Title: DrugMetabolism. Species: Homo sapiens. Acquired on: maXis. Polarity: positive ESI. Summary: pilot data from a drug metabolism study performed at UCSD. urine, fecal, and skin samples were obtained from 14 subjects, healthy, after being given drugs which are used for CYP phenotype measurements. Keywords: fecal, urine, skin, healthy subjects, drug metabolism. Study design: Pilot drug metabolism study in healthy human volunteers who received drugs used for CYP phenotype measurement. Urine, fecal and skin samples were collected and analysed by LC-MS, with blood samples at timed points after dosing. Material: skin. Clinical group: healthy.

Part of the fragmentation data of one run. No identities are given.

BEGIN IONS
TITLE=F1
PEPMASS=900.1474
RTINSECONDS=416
900.1420 100
679.4561 29
175.1309 29
563.3784 24
737.4990 23
447.2922 21
186.1232 21
505.3328 21
795.5416 21
117.0870 18
621.4187 18
853.5821 15
233.1783 15
215.1467 15
244.1660 14
157.0998 14
897.6733 13
891.6332 11
END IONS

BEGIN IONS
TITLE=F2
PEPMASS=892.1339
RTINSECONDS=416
244.1656 100
175.1308 92
302.2070 87
186.1221 87
215.1444 83
273.1881 81
117.0876 75
331.2307 53
563.3783 52
679.4636 52
621.4185 50
737.5026 50
447.2952 49
795.5460 48
389.2650 45
101.0916 45
233.1728 44
505.3372 42
END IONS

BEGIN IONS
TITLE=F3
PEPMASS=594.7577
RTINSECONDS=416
108.0826 100
175.1321 82
137.1045 78
186.1229 61
233.1699 54
87.0383 51
447.2907 51
157.1184 50
101.0935 45
81.0239 44
115.0723 44
166.1256 42
195.1499 41
195.8054 41
307.2657 41
215.1503 41
389.2558 38
505.3341 37
END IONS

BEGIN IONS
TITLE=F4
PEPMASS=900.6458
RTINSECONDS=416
900.6490 100
737.5007 32
621.4191 31
273.1872 28
795.5466 25
447.2909 25
233.1724 25
505.3357 25
175.1303 24
679.4579 20
186.1219 19
389.2498 19
680.4588 19
563.3756 18
157.1192 16
215.1434 15
853.5825 15
99.0765 15
END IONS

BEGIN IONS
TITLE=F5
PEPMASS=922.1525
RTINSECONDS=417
302.2064 100
175.1319 80
447.2920 71
331.2292 68
273.1853 53
186.1239 50
302.7094 49
679.4624 49
244.1651 48
157.0995 41
505.3415 39
215.1438 38
389.2525 37
621.4137 34
233.1747 34
101.0926 32
563.3746 32
737.5013 30
END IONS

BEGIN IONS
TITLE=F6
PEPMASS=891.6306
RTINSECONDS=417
186.1219 100
273.1859 99
244.1656 88
117.0879 78
215.1437 78
302.2086 76
175.1306 65
679.4610 62
233.1748 53
737.4998 49
621.4188 49
101.0921 48
505.3365 48
331.2288 48
157.1187 40
389.2528 40
447.2956 40
563.3837 39
END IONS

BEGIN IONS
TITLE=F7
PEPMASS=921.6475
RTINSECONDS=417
302.2065 100
186.1231 91
175.1314 87
621.4217 79
679.4597 67
244.1648 67
215.1435 64
273.1880 60
563.3727 58
99.0765 54
233.1721 50
737.4974 48
505.3367 47
157.1184 45
677.4461 42
447.2910 38
892.1348 38
270.7062 38
END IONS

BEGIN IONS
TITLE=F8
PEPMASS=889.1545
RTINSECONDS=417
273.1871 100
186.1229 92
244.1663 79
215.1448 67
117.0866 58
679.4590 57
505.3369 53
563.3783 52
175.1299 48
447.2947 48
621.4215 48
737.5004 46
302.2112 44
389.2514 41
233.1753 39
99.0766 38
331.2291 38
360.2468 37
END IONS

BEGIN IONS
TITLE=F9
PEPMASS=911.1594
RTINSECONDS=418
175.1325 100
117.0870 79
291.2131 79
233.1741 74
909.6131 50
157.1191 34
115.0724 31
204.1538 31
262.1955 29
349.2575 28
108.0833 21
907.6291 21
99.0750 19
195.1484 19
367.2672 19
407.3032 17
908.6020 15
909.5529 15
END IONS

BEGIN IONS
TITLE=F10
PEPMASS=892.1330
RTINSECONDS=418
273.1867 100
215.1441 94
244.1655 92
186.1224 80
302.2077 78
117.0867 68
175.1308 63
679.4578 58
737.5027 57
621.4176 57
447.2961 54
331.2284 51
505.3332 47
795.5442 46
563.3798 45
157.1187 45
233.1729 44
101.0918 42
END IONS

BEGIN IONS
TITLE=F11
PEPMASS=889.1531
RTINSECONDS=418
244.1657 100
215.1435 82
175.1313 80
186.1220 77
331.2276 68
621.4154 66
273.1874 65
117.0869 62
447.2927 62
233.1741 61
302.2079 59
563.3771 54
679.4612 54
505.3372 54
157.1191 52
737.5026 51
795.5422 45
389.2513 42
END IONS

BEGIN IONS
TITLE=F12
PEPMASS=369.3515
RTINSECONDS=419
369.3555 100
324.3311 79
367.1382 18
135.1153 18
173.1353 17
200.1652 14
325.3275 13
324.2708 11
188.0876 11
195.0261 11
203.1852 11
147.1133 10
209.1379 10
239.1029 10
98.1012 10
243.2112 10
311.2453 10
121.0976 9
END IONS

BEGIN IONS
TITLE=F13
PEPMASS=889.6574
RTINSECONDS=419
215.1440 100
244.1655 95
186.1222 95
273.1865 84
621.4180 81
117.0875 71
737.5011 66
505.3392 63
679.4583 60
302.2083 59
389.2542 55
447.2944 50
175.1298 50
563.3783 49
233.1748 45
157.1022 43
853.5829 42
795.5447 40
END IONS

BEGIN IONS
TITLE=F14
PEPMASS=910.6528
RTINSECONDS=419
175.1301 100
233.1721 66
117.0872 55
908.6004 41
115.0725 34
320.2410 31
204.1519 31
262.1983 27
907.6191 25
271.2029 24
137.1007 22
101.0901 21
349.2527 20
157.1201 19
291.2190 18
159.1345 16
224.1675 16
99.0725 16
END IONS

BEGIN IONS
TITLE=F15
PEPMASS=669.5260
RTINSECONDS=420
669.5278 100
666.4449 13
607.3920 13
608.3915 6
667.4431 4
667.5408 4
495.2632 3
365.1360 3
667.5017 2
97.0602 2
551.3315 2
667.5869 2
386.7346 2
666.6458 2
230.2242 2
383.1464 2
367.1590 2
229.2053 2
END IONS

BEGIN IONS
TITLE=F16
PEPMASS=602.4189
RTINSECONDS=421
227.2031 100
389.2536 40
599.4340 37
411.3577 34
273.1853 26
313.2028 24
108.0830 24
229.2139 23
87.0390 21
117.0904 21
81.0248 20
505.3359 19
232.1172 19
233.1827 19
447.2935 18
600.4522 17
525.8495 16
366.1440 16
END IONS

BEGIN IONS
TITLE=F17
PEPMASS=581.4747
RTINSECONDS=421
581.4780 100
411.3643 30
579.4549 16
558.0145 12
281.2481 11
299.2619 11
153.1323 9
267.1548 8
578.3647 8
579.3452 7
337.1003 7
83.0827 6
301.2852 6
323.1368 6
151.0746 5
419.0565 5
117.9534 5
414.2734 5
END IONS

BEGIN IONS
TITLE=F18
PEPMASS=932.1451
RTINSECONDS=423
932.1476 100
930.6378 71
929.5807 21
929.6762 17
117.0880 12
928.6431 11
505.3391 10
186.1232 10
930.1655 10
289.2007 9
929.1580 9
619.4119 8
447.2962 7
737.4976 7
928.1562 7
115.0667 6
890.5069 6
408.2579 6
END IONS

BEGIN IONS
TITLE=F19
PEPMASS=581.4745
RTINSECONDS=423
581.4787 100
411.3646 16
558.0140 9
562.5199 7
563.5106 5
578.3956 5
395.3723 4
267.0266 4
83.0736 4
534.1774 4
579.3513 4
579.3729 4
165.1217 3
413.3621 3
262.2601 3
579.4861 3
394.0544 3
141.1156 3
END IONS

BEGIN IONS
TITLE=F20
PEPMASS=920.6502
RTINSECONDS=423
917.1221 100
273.1841 65
917.6204 64
117.0880 40
243.1581 35
918.1190 34
302.2099 34
233.1744 34
244.1634 33
916.6271 33
737.5004 27
185.1154 25
851.5769 24
331.2218 23
360.2467 23
387.2354 22
115.0719 19
505.3305 19
END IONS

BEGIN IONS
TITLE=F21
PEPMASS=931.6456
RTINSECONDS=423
931.6436 100
929.1653 15
929.6095 13
117.0885 8
929.6571 7
928.1611 7
244.1661 6
215.1435 6
505.3329 6
273.1864 4
928.6274 4
619.4177 3
693.3998 3
445.2908 3
87.0395 3
795.5618 3
737.4949 3
562.3687 3
END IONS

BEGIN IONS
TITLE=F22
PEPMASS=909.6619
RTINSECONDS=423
175.1321 100
233.1765 79
117.0887 68
349.2567 44
137.1038 44
204.1519 41
157.1185 28
262.1925 28
108.0815 28
115.0725 27
99.0748 27
166.1247 27
291.2112 26
465.3406 19
320.2304 17
195.1459 17
445.3314 16
552.9141 16
END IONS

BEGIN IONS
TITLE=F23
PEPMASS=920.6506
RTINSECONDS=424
917.1213 100
916.6176 80
186.1210 62
302.2086 55
917.6324 53
273.1872 50
175.1328 49
679.4593 49
117.0866 48
243.1602 44
505.3373 42
917.6868 37
447.3080 33
621.4194 33
99.0762 32
215.1444 32
795.5369 31
563.3732 30
END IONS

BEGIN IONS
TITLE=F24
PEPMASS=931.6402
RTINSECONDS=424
931.6439 100
929.5927 12
929.1730 11
929.6710 8
928.6548 4
928.1507 4
737.4984 4
244.1682 4
735.4930 3
175.1295 3
853.5790 3
115.0722 3
679.4677 3
157.1190 3
233.1650 3
273.1925 3
331.2273 2
505.3304 2
END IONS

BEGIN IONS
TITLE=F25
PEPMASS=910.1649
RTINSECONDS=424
175.1320 100
117.0868 83
262.1957 64
157.1188 43
291.2157 43
233.1728 42
108.0818 37
101.0906 28
407.2996 27
166.1271 26
137.1020 22
425.3108 21
195.1476 21
908.6182 20
231.1529 19
115.0728 17
378.2820 17
176.1348 15
END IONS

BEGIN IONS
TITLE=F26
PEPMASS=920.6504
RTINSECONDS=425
917.1219 100
916.6208 99
917.6141 68
273.1872 63
117.0874 59
215.1432 51
186.1237 48
331.2309 47
244.1633 42
175.1318 39
795.5593 39
99.0756 39
853.5906 35
505.3386 35
389.2541 32
101.0915 31
214.1373 31
918.1199 29
END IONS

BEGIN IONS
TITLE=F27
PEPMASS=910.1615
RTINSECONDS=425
233.1750 100
117.0870 82
175.1316 81
291.2182 48
108.0814 44
157.1196 38
349.2609 35
195.1496 30
425.3102 29
87.0389 28
262.1959 27
407.3033 25
173.1147 25
115.0729 24
204.1503 24
137.1039 23
101.0918 22
99.0770 21
END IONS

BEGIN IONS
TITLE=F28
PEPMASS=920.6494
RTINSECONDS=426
917.1170 100
917.6240 80
916.6168 75
117.0878 52
233.1727 51
505.3366 50
737.5021 48
186.1234 44
302.2054 44
273.1856 43
563.3793 43
679.4646 41
621.4173 39
244.1647 39
101.0930 32
175.1313 31
115.0706 31
447.2925 28
END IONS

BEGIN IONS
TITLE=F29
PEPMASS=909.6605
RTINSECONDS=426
175.1313 100
117.0878 44
291.2185 37
233.1736 36
137.1036 32
108.0822 31
115.0726 29
166.1263 27
99.0779 27
320.2413 20
349.2624 20
262.1989 16
204.1537 16
101.0929 14
541.4015 14
425.3064 11
291.7173 11
483.3525 10
END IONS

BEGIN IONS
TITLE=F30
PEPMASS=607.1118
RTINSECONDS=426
117.0880 100
108.0814 73
175.1340 43
137.1037 31
233.1745 28
115.0723 22
87.0408 22
227.1975 21
166.1247 18
291.2131 14
195.1490 12
425.3101 11
157.1190 9
483.3498 9
349.2607 9
411.3643 8
99.0769 7
529.4192 7
END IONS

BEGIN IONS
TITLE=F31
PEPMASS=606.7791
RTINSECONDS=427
117.0881 100
175.1322 97
108.0820 80
233.1705 44
137.1028 37
99.0771 36
227.2007 33
166.1299 32
87.0388 31
115.0709 28
157.1204 26
231.1569 17
291.2197 16
228.2001 15
367.2785 14
204.1582 11
541.4066 11
425.3186 11
END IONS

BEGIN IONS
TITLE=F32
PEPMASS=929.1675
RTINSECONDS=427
929.1745 100
737.5004 48
233.1723 47
679.4620 43
796.5473 40
563.3703 37
244.1638 34
157.1008 34
621.4169 33
157.1193 32
854.5912 30
795.5353 27
215.1418 25
738.4974 25
206.1446 23
115.0734 23
619.3976 20
186.1239 20
END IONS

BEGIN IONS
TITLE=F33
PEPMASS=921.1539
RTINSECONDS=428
175.1317 100
244.1653 87
215.1430 82
795.5381 70
186.1220 64
737.5012 63
302.2077 63
117.0869 62
273.1862 61
447.2968 61
679.4597 58
505.3375 57
563.3795 56
99.0768 55
621.4164 54
331.2263 51
389.2599 51
853.5804 47
END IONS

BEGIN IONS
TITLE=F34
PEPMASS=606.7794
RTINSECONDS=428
117.0865 100
108.0814 83
175.1315 79
115.0710 50
166.1266 46
233.1749 35
291.2204 35
234.1755 30
137.1048 23
195.1448 23
157.1163 22
227.1965 21
101.0944 14
228.2030 12
176.1312 11
603.4765 10
204.1685 10
87.0412 10
END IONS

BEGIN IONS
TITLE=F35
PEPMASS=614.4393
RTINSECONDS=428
108.0817 100
215.1512 52
175.1327 49
233.1736 47
117.0868 45
195.1473 43
115.0726 34
166.1241 32
137.1044 31
224.1664 29
186.1223 29
389.2602 25
177.1174 22
195.8020 21
244.1605 20
411.3676 20
563.3666 20
99.0770 19
END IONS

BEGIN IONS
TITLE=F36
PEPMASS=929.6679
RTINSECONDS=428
929.6663 100
186.1228 27
505.3367 24
795.5408 21
175.1312 21
737.5024 20
679.4550 17
244.1632 16
233.1717 16
621.4145 16
157.1013 15
389.2796 15
563.3719 13
622.4280 12
911.6312 12
680.4617 11
206.1369 11
853.5755 11
END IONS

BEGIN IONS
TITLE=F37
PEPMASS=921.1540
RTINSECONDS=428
215.1454 100
175.1314 87
186.1212 85
273.1873 83
244.1661 82
302.2083 77
117.0864 66
447.2960 64
737.5025 62
679.4572 55
233.1731 52
621.4188 51
331.2275 50
853.5821 43
505.3330 43
101.0915 42
389.2586 41
795.5427 39
END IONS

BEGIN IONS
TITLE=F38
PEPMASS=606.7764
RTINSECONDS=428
117.0867 100
108.0822 78
175.1306 74
137.1028 63
115.0717 43
291.2166 33
233.1758 31
227.1979 29
166.1237 28
99.0764 21
157.1220 21
101.0912 17
87.0385 15
195.1457 12
425.3136 12
118.0885 11
483.3479 11
349.2611 10
END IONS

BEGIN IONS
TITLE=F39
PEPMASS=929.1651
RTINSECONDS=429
929.1702 100
737.5034 45
175.1316 28
679.4548 25
795.5474 23
563.3831 22
505.3358 20
621.4150 19
233.1720 19
853.5904 18
738.4979 17
911.6468 14
680.4690 14
927.1686 12
273.1873 12
215.1430 11
622.4196 11
302.7080 11
END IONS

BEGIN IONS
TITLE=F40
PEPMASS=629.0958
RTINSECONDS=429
629.0920 100
625.5049 42
626.5046 34
99.0779 12
627.5087 11
175.0896 9
233.1736 9
627.4429 9
175.1365 8
267.1774 7
302.2057 6
349.1881 6
193.7752 6
386.2465 5
117.0831 5
329.1711 5
108.0824 5
213.7818 5
END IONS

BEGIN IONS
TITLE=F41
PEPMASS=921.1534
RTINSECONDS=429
273.1862 100
244.1660 98
302.2085 88
215.1450 84
117.0880 81
175.1315 75
186.1214 75
331.2307 58
679.4583 58
621.4209 57
795.5427 56
505.3345 52
233.1753 50
737.5030 47
101.0916 41
447.2956 36
157.1201 36
418.2922 35
END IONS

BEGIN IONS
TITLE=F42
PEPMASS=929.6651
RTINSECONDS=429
929.6658 100
621.4135 32
244.1620 26
795.5383 24
737.5040 23
175.1323 22
911.6223 22
447.2925 20
680.4606 20
505.3322 19
679.4587 18
853.5842 17
302.2041 17
738.5016 17
186.1222 15
563.3731 14
157.1175 14
854.5972 13
END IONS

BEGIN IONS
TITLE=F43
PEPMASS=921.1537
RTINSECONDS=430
302.2083 100
244.1644 97
215.1448 89
273.1869 88
117.0872 76
175.1315 65
737.5011 62
186.1235 57
679.4611 56
331.2282 53
233.1750 51
447.2976 50
621.4199 49
505.3380 49
853.5870 48
99.0763 43
795.5401 42
360.2507 41
END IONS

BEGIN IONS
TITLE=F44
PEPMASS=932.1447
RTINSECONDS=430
932.1447 100
929.1632 9
929.6653 8
930.1700 7
186.1230 3
621.4177 3
930.6392 3
505.3305 2
117.0873 2
563.3806 2
737.5006 2
795.5384 2
175.1312 1
215.1484 1
389.2518 1
447.2868 1
853.5784 1
911.6256 1
END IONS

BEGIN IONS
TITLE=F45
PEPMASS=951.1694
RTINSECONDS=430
244.1640 100
273.1874 90
186.1230 80
215.1457 61
175.1310 56
621.4226 52
679.4661 51
117.0866 45
389.2565 43
737.5016 42
101.0913 40
447.2987 39
302.2090 38
795.5352 37
360.2500 32
505.3486 32
564.3793 31
331.7314 31
END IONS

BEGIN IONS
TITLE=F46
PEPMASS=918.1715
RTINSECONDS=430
175.1320 100
244.1630 99
447.2969 98
563.3796 93
621.4190 88
117.0869 88
302.2065 87
186.1227 85
215.1468 81
679.4622 80
737.5075 80
389.2575 73
505.3372 71
273.1892 69
157.1018 68
853.5864 63
157.1183 61
331.2266 61
END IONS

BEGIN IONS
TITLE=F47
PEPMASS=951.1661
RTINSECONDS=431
244.1640 100
273.1861 83
302.2090 78
117.0878 66
679.4567 64
233.1757 58
101.0911 56
175.1339 56
563.3786 56
186.1231 55
389.2698 53
795.5494 46
920.6530 44
447.3079 44
505.3377 42
331.2331 41
215.1448 39
418.2947 38
END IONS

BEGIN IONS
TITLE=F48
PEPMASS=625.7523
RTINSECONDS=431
622.0300 100
623.0330 82
624.0349 14
540.0035 8
541.0059 4
558.0184 3
477.9873 3
END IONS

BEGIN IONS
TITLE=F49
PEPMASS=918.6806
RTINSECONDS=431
273.1874 100
117.0868 95
186.1227 92
215.1455 92
563.3776 87
737.5049 87
302.2077 86
505.3362 85
233.1751 74
331.2289 69
621.4196 65
679.4600 64
244.1664 61
447.2937 58
175.1313 56
795.5468 53
157.1008 43
157.1186 43
END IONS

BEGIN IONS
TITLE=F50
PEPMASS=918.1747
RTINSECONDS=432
186.1224 100
302.2078 99
244.1649 95
679.4563 81
273.1857 79
215.1453 74
117.0868 74
621.4172 71
175.1317 61
233.1745 61
737.5014 57
505.3390 56
389.2539 53
360.2491 52
157.1205 52
447.2967 50
795.5402 48
331.2267 46
END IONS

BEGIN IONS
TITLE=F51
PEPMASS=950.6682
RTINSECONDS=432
244.1646 100
215.1425 74
175.1318 62
621.4217 59
505.3425 57
302.2102 56
679.4645 56
233.1749 55
186.1245 50
117.0855 48
331.2317 48
911.6342 48
795.5419 47
447.2932 47
563.3776 47
101.0937 46
360.2477 45
273.1882 42
END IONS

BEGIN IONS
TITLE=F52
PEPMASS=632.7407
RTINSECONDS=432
629.0925 100
629.4316 83
629.7648 42
632.7432 29
630.0966 16
447.2907 14
621.4121 14
232.1122 13
157.1006 10
389.2520 10
313.1933 10
505.3363 9
630.7678 9
319.1687 9
563.3732 9
261.1270 8
629.5584 8
347.1413 8
END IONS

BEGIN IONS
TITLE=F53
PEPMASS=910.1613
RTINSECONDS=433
117.0878 100
233.1733 98
175.1311 74
291.2165 57
115.0716 52
262.1964 47
157.1193 43
99.0766 36
320.2382 32
137.1043 32
108.0808 29
204.1523 25
195.1463 25
349.2584 25
101.0931 21
541.3952 20
166.1248 19
159.1374 17
END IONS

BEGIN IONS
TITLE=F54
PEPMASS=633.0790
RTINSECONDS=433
629.4310 100
629.7593 85
621.4155 45
117.0884 40
629.0937 36
633.0793 30
630.1132 24
483.2309 24
232.1161 23
563.3810 21
365.1526 20
423.1844 20
249.0637 18
157.1223 17
564.3848 17
505.3415 17
99.0766 17
215.1410 17
END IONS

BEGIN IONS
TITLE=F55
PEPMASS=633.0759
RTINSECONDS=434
629.4209 100
629.7624 79
630.0987 35
185.1126 24
215.1526 23
563.3660 23
629.0956 22
629.8057 20
87.0388 19
261.1367 17
505.3335 16
99.0758 15
313.1907 15
423.1607 15
562.3594 15
233.1729 14
447.2957 14
165.0577 13
END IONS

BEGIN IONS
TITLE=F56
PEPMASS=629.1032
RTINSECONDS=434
629.0942 100
117.0884 14
389.2492 12
505.3362 11
166.1246 11
625.4946 10
108.0814 9
115.0687 9
626.5057 9
175.1307 7
194.1071 6
627.4898 6
447.2954 6
627.4453 6
425.1866 5
621.4202 5
186.1212 5
146.1125 5
END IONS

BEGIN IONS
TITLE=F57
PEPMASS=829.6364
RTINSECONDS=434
829.6353 100
827.6206 11
233.1673 11
276.2726 9
175.1293 9
288.0253 9
239.7893 9
827.5726 8
485.2239 7
231.1573 7
360.9334 7
450.7446 7
562.4916 7
456.8101 7
87.0392 6
745.6359 6
785.5357 6
825.5293 6
END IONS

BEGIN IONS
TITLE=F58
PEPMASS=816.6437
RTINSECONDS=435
654.6003 100
655.6063 38
637.6085 36
636.5948 32
813.6272 20
812.5638 18
322.2742 14
281.2674 13
612.4047 11
638.5997 11
284.8617 11
409.2737 11
604.9435 11
297.0678 10
356.3497 10
267.1745 10
286.8653 10
525.3646 10
END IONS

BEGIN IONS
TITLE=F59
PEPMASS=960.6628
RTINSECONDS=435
960.6623 100
958.6662 33
957.6534 21
868.4881 15
157.1212 15
355.0777 14
185.1127 14
235.1485 14
505.7860 14
175.1337 13
244.1673 13
287.1850 12
290.1578 12
949.1118 12
133.0795 12
958.1834 12
381.2714 11
735.5154 11
END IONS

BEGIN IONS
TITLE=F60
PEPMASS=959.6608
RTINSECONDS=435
959.6533 100
186.1259 10
117.0935 9
957.1840 8
81.0250 7
156.9972 7
97.0609 7
257.1398 7
546.4371 7
955.1104 6
957.6863 6
235.1609 6
251.1377 6
332.2350 6
948.1181 6
233.1735 5
291.2093 5
519.3179 5
END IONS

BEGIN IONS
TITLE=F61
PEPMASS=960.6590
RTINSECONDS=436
960.6605 100
957.6764 20
958.6897 10
505.3588 8
958.1696 8
957.1974 6
737.5009 6
99.0750 5
215.1488 5
598.2826 5
911.6254 5
157.1059 5
302.2130 5
337.2184 5
477.2334 4
712.4086 4
175.1286 4
679.4770 4
END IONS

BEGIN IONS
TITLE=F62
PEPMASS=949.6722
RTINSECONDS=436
946.1434 100
945.6415 67
946.6456 62
215.1420 60
244.1656 45
389.2603 38
679.4581 35
115.0705 35
186.1198 32
737.5023 32
99.0770 30
621.4251 28
563.3760 27
243.1569 26
157.1194 23
301.1973 23
795.5372 22
911.6165 22
END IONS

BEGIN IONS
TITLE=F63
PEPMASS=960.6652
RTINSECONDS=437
960.6603 100
958.1822 12
958.6812 10
273.1880 9
505.3446 8
233.1688 7
957.6887 7
117.0850 6
291.2167 5
957.1779 5
679.4661 4
563.3683 4
632.4484 4
115.0719 4
345.1423 4
951.9081 4
274.1937 3
329.2470 3
END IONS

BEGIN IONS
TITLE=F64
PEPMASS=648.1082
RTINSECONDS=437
337.1052 100
648.1104 23
338.1083 18
213.1111 8
380.2491 8
345.2397 7
645.4807 6
147.1085 6
339.1010 6
496.8289 6
100.0871 5
646.4080 5
435.1848 5
484.3518 5
99.0741 4
621.3972 4
137.0981 4
156.1316 4
END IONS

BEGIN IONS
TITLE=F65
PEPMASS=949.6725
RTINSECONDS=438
946.1439 100
946.6440 83
945.6435 76
302.2065 50
273.1880 37
101.0914 32
233.1782 31
99.0759 26
331.2289 23
445.2809 23
214.1386 23
117.0883 21
157.1225 21
215.1423 20
175.1297 20
563.3772 20
185.1133 19
186.1223 19
END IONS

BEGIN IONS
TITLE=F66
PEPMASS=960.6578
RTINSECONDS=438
960.6619 100
958.6935 8
958.1829 7
957.6718 5
563.3777 4
231.1663 4
360.2547 4
904.3511 3
283.0849 3
622.4166 3
272.1811 3
157.1262 3
737.4614 3
912.6399 3
796.5458 3
751.5134 3
795.5604 3
432.2968 3
END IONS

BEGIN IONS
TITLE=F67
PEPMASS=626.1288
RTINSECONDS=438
623.0327 100
622.0260 16
624.0325 16
541.0114 6
175.1303 3
END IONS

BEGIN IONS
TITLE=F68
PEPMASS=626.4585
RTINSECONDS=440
623.0297 100
624.0335 26
115.0718 12
541.0067 10
117.0877 10
233.1724 7
175.1282 7
157.1217 6
99.0791 6
245.9346 6
108.0825 5
247.9304 5
246.9296 5
622.0259 5
478.9947 4
243.9382 4
559.0176 4
351.9591 4
END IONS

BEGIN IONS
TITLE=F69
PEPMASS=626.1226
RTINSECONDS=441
623.0308 100
624.0352 22
622.0296 13
117.0874 11
108.0815 8
233.1732 8
175.1332 8
541.0079 5
115.0706 5
559.0222 5
137.1039 4
245.9371 4
166.1282 4
331.9591 3
END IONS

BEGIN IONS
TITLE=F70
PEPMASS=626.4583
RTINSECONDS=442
623.0317 100
624.0336 25
175.1315 22
117.0868 22
233.1754 15
137.1043 14
166.1261 14
108.0826 10
115.0714 9
541.0056 8
87.0391 6
291.2209 6
623.1052 5
274.9342 5
99.0762 5
118.0926 5
559.0174 4
269.9353 4
END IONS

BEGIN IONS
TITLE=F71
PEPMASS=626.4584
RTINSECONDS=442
623.0320 100
624.0361 25
175.1315 25
117.0872 22
108.0817 17
137.1046 14
87.0401 9
115.0706 9
233.1731 9
99.0762 7
166.1244 7
243.9411 6
291.2186 5
622.0311 5
204.1512 4
101.0915 4
541.0067 4
195.1465 4
END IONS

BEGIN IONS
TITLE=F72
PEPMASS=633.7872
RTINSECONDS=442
117.0855 100
137.1041 99
108.0821 72
175.1312 68
195.1459 66
157.1216 63
215.1510 58
115.0721 51
87.0386 41
233.1748 41
101.0918 40
389.2524 39
505.3352 36
166.1255 36
273.1833 35
244.1648 30
231.1610 27
253.8450 27
END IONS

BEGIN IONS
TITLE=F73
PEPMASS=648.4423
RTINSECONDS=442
337.1048 100
648.4417 86
338.1116 9
117.0869 9
233.1725 7
175.1348 7
291.2201 6
115.0724 6
137.1014 5
267.1758 5
99.0816 5
389.2491 4
505.3309 4
166.1275 4
627.8056 3
87.0382 3
END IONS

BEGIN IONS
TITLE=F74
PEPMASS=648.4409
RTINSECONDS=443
648.4406 100
337.1051 93
338.1068 12
99.0768 6
108.0827 5
87.0384 4
233.1741 4
563.3707 4
247.8260 3
117.0892 3
251.8134 3
262.1862 3
467.3156 3
81.0654 3
175.1319 3
END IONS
